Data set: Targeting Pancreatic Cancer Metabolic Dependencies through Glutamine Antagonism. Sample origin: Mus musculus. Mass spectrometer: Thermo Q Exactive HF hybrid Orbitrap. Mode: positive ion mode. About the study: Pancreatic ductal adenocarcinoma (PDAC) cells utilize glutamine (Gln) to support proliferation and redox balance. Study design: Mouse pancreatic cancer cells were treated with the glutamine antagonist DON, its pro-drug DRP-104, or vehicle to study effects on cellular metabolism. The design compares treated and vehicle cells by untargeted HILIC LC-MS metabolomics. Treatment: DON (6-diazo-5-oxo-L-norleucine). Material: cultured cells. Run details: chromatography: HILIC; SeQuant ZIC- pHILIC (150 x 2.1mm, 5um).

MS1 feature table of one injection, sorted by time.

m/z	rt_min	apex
354.0252	15.64	5.1e4
244.1904	15.64	3.4e4
122.0405	15.64	3.1e4
606.0823	15.64	3.1e4
212.0384	15.66	7.1e4
152.0566	15.66	5.3e4
122.0167	15.68	4.1e4
406.1442	15.74	6.0e4
145.9854	15.77	1.9e5
212.0398	15.79	5.3e4
165.0880	15.84	1.1e5
147.9836	15.90	6.5e4
392.1285	15.95	7.5e4
988.5873	15.95	3.2e4
212.1515	16.02	5.9e4
474.9896	16.02	3.1e4
215.0157	16.04	1.9e5
122.0179	16.06	4.1e4
640.0430	16.13	4.4e4
906.4861	16.15	3.0e4
122.0173	16.17	4.0e4
175.1441	16.20	1.0e5
212.0406	16.24	3.7e4
212.1498	16.29	5.3e4
744.6769	16.29	3.2e4
300.8909	16.31	6.1e4
214.6465	16.31	5.3e4
164.1281	16.33	4.7e4
220.9251	16.40	2.1e5
103.9557	16.40	1.0e5
156.0767	16.44	6.5e4
212.0403	16.46	4.3e4
831.1960	16.51	3.2e4
104.0710	16.55	2.4e5
185.1284	16.57	1.4e5
330.0718	16.57	7.8e4
262.9063	16.57	7.8e4
369.2483	16.57	7.7e4
298.1867	16.69	2.4e5
212.1507	16.69	5.8e4
